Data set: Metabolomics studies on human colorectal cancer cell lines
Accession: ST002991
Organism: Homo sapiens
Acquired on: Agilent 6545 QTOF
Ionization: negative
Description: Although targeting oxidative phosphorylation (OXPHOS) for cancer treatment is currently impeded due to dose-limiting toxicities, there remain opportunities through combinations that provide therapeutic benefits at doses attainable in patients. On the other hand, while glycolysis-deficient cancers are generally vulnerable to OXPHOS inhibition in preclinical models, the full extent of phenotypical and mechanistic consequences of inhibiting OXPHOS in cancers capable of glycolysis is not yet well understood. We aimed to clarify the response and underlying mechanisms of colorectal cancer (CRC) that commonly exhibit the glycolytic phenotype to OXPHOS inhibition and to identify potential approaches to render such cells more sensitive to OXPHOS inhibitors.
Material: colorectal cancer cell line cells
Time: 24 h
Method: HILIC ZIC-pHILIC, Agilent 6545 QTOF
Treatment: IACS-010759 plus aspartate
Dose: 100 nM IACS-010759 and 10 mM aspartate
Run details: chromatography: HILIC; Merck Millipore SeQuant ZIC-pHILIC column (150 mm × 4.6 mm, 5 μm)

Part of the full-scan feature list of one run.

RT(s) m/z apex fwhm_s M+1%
1580 418.098 2.3e3 22 -
1581 587.856 3.0e3 114 -
1582 329.924 4.5e3 137 -
1582 329.946 2.3e3 6 -
1582 258.940 4.0e3 44 -
1584 96.990 4.0e3 7 -
1584 642.830 2.5e3 35 -
1585 173.973 2.1e3 33 -
1586 335.037 2.7e3 6 -
1586 196.909 2.7e3 16 -
1587 466.893 7.2e3 29 -
1587 208.025 6.3e3 160 -
1587 389.914 3.6e3 24 -
1587 253.037 2.6e3 5 -
1589 249.995 4.5e3 18 -
1589 329.946 2.1e3 17 -
1590 258.939 4.1e3 7 -
1590 666.861 2.7e3 5 -
1590 121.030 3.8e3 125 -
1590 335.043 2.8e3 25 -
1590 512.873 2.5e3 113 -
1590 121.043 2.1e3 140 -
1591 198.959 1.0e4 4 -
1591 78.978 2.3e3 28 -
1592 570.841 4.0e3 112 -
1592 409.924 3.8e3 4 -
1592 467.893 2.2e3 9 -
1592 197.958 3.2e3 10 -
1592 648.818 3.0e3 91 -
1592 189.047 2.1e3 21 -
1595 376.030 2.1e3 77 -
1596 588.853 1.1e4 127 -
1596 198.954 1.0e4 7 -
1596 198.968 7.4e3 7 -
1596 466.892 6.7e3 7 -
1596 197.961 2.6e3 7 -
1596 326.035 2.1e3 7 -
1597 330.926 3.0e3 14 -
1598 589.852 5.0e3 113 -
1598 412.090 2.9e3 28 -
1598 174.957 3.4e3 60 -
1599 590.851 3.7e3 115 -
1599 238.145 2.1e3 6 -
1600 437.088 2.5e3 26 -
1603 335.037 3.2e3 7 36
1603 390.913 3.0e3 4 -
1604 232.928 1.0e4 15 -
1604 336.918 2.6e3 14 -
1605 232.942 5.4e3 19 -
1605 426.582 2.1e3 17 -
1606 197.962 2.8e3 4 -
1606 352.871 2.1e3 36 -
1607 344.062 3.5e3 34 -
1607 165.037 3.0e3 139 -
1609 417.095 9.9e3 12 -
1609 232.925 1.0e4 27 -
1609 174.960 2.7e3 9 -
1609 546.843 2.2e3 66 -
1611 330.923 3.3e3 25 -
1611 232.942 6.3e3 3 -
1612 389.914 3.3e3 7 -
1613 257.925 2.4e3 78 -
1613 589.879 2.3e3 9 -
1614 303.544 2.1e3 23 -
1615 252.998 6.4e3 78 -
1615 326.035 2.9e3 4 -
1615 156.945 2.4e3 46 -
1616 466.892 6.7e3 21 -
1616 272.901 3.3e3 19 -
1616 413.101 2.0e3 53 -
1618 390.913 2.8e3 18 -
1618 426.578 2.3e3 43 -
1618 334.859 2.1e3 82 -
1620 198.955 1.0e4 17 -
1620 198.969 6.4e3 17 13
1623 272.902 2.9e3 6 -
1623 196.910 2.4e3 34 -
1623 165.018 4.1e3 151 -
1623 336.919 2.5e3 5 -
1623 342.024 2.4e3 95 -
1625 389.914 3.3e3 5 -
1625 326.036 3.1e3 7 -
1625 344.062 2.6e3 4 -
1625 197.974 2.2e3 20 -
1626 238.146 2.5e3 8 -
1626 335.044 2.9e3 10 -
1626 240.160 2.4e3 36 -
1627 588.879 4.6e3 4 -
1628 253.018 7.5e3 89 -
1628 467.868 4.4e3 128 -
1628 544.871 3.0e3 5 -
1628 603.986 2.2e3 5 -
1631 389.891 6.1e3 112 -
1631 330.923 3.3e3 36 -
1631 667.829 2.5e3 104 -
1631 306.097 2.2e3 51 -
1632 326.032 3.4e3 9 -
1634 198.958 1.1e4 13 -
1634 249.994 3.0e3 51 -
1634 335.059 2.1e3 9 -
1634 164.051 5.0e3 162 -
1634 174.972 2.3e3 10 -
1635 666.829 5.2e3 112 -
1635 410.901 3.9e3 85 -
1636 510.902 3.2e3 7 35
1637 565.854 3.1e3 115 -
1637 302.933 2.2e3 9 -
1638 437.088 2.5e3 65 -
1638 426.100 2.2e3 9 -
1638 563.856 9.4e3 120 -
1638 411.112 7.6e3 7 31
1641 198.954 9.0e3 4 -
1641 426.082 3.8e3 6 -
1641 326.051 2.0e3 3 -
1642 409.901 8.1e3 160 -
1642 251.031 3.4e3 93 -
1642 233.927 2.4e3 7 -
1642 545.844 2.4e3 105 -
1642 417.095 9.2e3 9 29
1642 240.142 2.7e3 33 -
1644 564.855 8.3e3 122 -
1644 347.106 2.6e3 7 -
1645 326.033 3.1e3 21 -
1645 544.871 3.1e3 7 -
1645 487.900 2.9e3 3 -
1646 208.042 3.3e3 181 -
1646 487.878 5.7e3 128 -
1646 390.890 5.4e3 151 -
1646 589.877 2.2e3 9 -
1647 391.093 2.8e3 128 -
1648 334.546 3.2e3 7 -
1648 334.565 2.3e3 27 -
1648 603.985 2.0e3 7 -
1649 426.579 2.5e3 29 -
1649 312.549 2.1e3 42 51
1649 466.893 7.5e3 9 -
1649 437.090 2.3e3 9 -
1650 544.845 5.8e3 120 -
1650 436.109 5.6e3 9 -
1650 347.103 3.4e3 117 -
1650 272.903 3.4e3 26 -
1651 434.121 2.8e3 6 -
1652 189.047 2.5e3 25 -
1652 467.892 2.4e3 29 -
1653 370.881 4.1e3 101 -
1653 642.831 3.3e3 86 -
1653 488.876 3.1e3 125 -
1653 436.087 1.0e4 172 -
1653 426.100 2.1e3 10 -
1654 164.035 9.3e3 187 -
1655 434.098 6.4e3 115 -
1655 436.109 5.8e3 29 23
1655 335.901 2.2e3 63 -
1657 640.833 7.3e3 110 43
1657 389.913 2.7e3 22 -
1657 303.544 2.6e3 54 -
1658 413.099 3.7e3 80 -
1659 189.032 4.9e3 102 -
1659 293.897 2.7e3 26 -
1659 352.867 2.4e3 28 -
1659 362.055 2.1e3 41 -
1659 235.007 2.1e3 81 -
1660 344.041 6.3e3 144 -
1660 426.079 5.4e3 82 -
1660 396.887 2.4e3 36 -
1661 306.096 3.0e3 24 -
1661 242.103 2.3e3 55 -
1661 468.867 3.9e3 135 -
1661 224.020 2.1e3 97 -
1663 563.881 3.8e3 6 -
1663 196.906 2.8e3 16 -
1663 102.056 2.1e3 53 -
1663 344.062 3.5e3 25 -
1663 347.125 2.2e3 20 -
1664 336.919 4.1e3 23 -
1664 451.078 3.2e3 106 -
1665 486.900 9.5e3 7 -
1665 335.042 3.8e3 37 -
1665 474.842 3.7e3 53 -
1665 240.142 3.4e3 62 -
1665 240.161 3.2e3 67 -
1665 329.092 2.6e3 231 -
1666 233.038 3.2e3 64 -
1667 306.096 2.8e3 30 -
1667 469.944 2.2e3 75 -
1668 306.076 5.8e3 87 21
1668 396.864 4.7e3 54 -
1668 326.030 3.2e3 4 -
1668 544.871 2.2e3 5 -
1668 489.091 2.1e3 14 -
1669 128.035 2.1e3 41 -
1669 414.876 3.0e3 46 -
1669 434.122 2.7e3 4 -
1670 334.544 3.1e3 85 -
1670 337.898 2.6e3 52 -
1670 147.029 2.4e3 129 -
1672 233.020 5.6e3 116 -
1672 326.037 2.8e3 4 -
1672 252.998 2.9e3 14 -
1672 325.045 2.3e3 37 -
